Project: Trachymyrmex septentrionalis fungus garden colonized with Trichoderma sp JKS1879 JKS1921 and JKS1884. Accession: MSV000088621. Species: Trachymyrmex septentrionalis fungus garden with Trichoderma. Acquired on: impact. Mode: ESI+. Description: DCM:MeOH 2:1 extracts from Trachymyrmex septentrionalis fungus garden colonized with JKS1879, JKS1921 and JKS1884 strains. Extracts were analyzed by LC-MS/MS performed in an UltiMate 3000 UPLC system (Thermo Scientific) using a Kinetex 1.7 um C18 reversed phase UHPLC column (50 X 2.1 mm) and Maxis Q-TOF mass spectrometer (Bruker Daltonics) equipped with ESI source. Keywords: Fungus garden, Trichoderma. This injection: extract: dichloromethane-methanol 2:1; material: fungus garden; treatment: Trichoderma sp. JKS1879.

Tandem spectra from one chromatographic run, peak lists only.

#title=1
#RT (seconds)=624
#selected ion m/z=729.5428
#mass  Relative
319.2239  152
433.3069  999
434.3079  325
435.3116  75
685.4329  465
686.4352  252
687.4297  42
688.4545  41
712.5342  42
729.5452  568

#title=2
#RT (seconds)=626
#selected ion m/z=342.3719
#mass  Relative
142.1620  88
156.1841  58
170.1878  50
184.2069  59
226.2550  67
228.2278  41
240.2689  119
254.2837  999
255.2888  313
256.2992  143
268.2955  54
272.2947  684
273.2944  114
282.3134  121
298.3539  50
340.3900  345
342.3740  115

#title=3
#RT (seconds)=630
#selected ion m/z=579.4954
#mass  Relative
239.2315  13
268.2971  19
270.3144  18
282.2763  14
284.2919  10
284.3282  12
295.2968  15
296.3280  17
300.3259  29
324.3163  13
324.3596  21
326.3763  11
327.3864  13
338.3823  12
352.3871  12
576.6337  10
577.6476  15
579.4946  999

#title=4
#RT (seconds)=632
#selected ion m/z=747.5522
#mass  Relative
207.0986  86
415.3041  100
433.3080  999
434.3088  313
474.3657  100
492.3176  224
493.3233  69
505.3266  235
506.3448  85
524.2964  76
533.3805  71
547.3798  86
576.4080  78
617.4171  617
618.4256  278
734.6111  111
745.5602  76
747.5529  114

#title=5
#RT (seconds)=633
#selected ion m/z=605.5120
#mass  Relative
224.1382  17
267.2764  65
283.2560  32
284.3225  20
296.3260  33
298.3114  16
300.3322  15
312.3680  23
323.3298  36
340.3974  30
351.3854  19
352.3523  16
352.3967  65
356.3748  19
435.2248  16
602.4615  17
603.4287  26
605.5128  999

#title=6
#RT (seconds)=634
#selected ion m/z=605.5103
#mass  Relative
267.2686  38
268.2821  14
283.2623  38
283.3184  11
284.2628  11
284.3304  12
285.2681  11
296.3356  31
323.3302  47
324.3366  14
324.3639  13
352.3858  42
396.2945  13
437.3011  13
438.4881  12
588.6332  15
603.4987  18
605.5102  999

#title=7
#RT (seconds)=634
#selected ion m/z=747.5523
#mass  Relative
207.0987  87
319.2167  61
433.3076  999
434.3057  240
435.3138  44
474.3821  71
491.2620  41
492.3120  44
496.3686  41
599.3765  40
599.4072  82
617.4146  771
618.4184  317
619.4172  103
747.5461  164

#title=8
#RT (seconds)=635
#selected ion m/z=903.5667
#mass  Relative
460.2227  179
492.2487  229
493.2596  87
505.2217  155
515.2460  87
519.2402  282
520.2433  999
521.2466  298
522.2557  97
548.2742  212
575.2740  148
593.2737  196
606.2816  672
607.2854  307
885.5588  103
886.5599  190
887.5711  108
903.5637  717

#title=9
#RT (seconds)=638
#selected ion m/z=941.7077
#mass  Relative
317.2126  212
335.2177  466
461.3645  199
541.3813  321
629.4760  340
701.4991  404
735.5156  191
740.5978  278
741.5205  200
765.5278  440
766.5167  206
835.6110  447
836.6104  336
853.6129  999
854.6163  614
855.6202  307
923.6956  189
941.6974  280

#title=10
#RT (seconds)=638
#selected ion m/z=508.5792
#mass  Relative
183.0971  16
211.0639  20
256.2985  16
257.3009  15
272.2975  20
273.2982  36
282.3182  25
284.3311  22
285.3415  16
300.3265  47
312.3450  19
338.3781  47
340.3914  19
356.3338  17
356.3907  258
357.3897  43
506.5632  37
508.5810  999

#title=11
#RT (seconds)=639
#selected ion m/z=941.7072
#mass  Relative
240.0593  298
335.2180  423
377.2633  315
447.3422  319
449.2872  353
461.3523  376
629.4690  455
671.4758  342
701.4952  462
723.5143  376
724.5236  563
741.5280  579
765.5251  369
835.6105  516
836.6096  294
853.6184  999
854.6206  611
941.7021  343

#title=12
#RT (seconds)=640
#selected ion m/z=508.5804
#mass  Relative
209.0457  24
212.2369  18
256.2978  34
272.2988  27
284.3332  28
300.3305  28
304.1375  19
338.3808  46
339.3993  18
356.3851  251
357.3948  27
442.8232  16
506.5593  32
508.5803  999
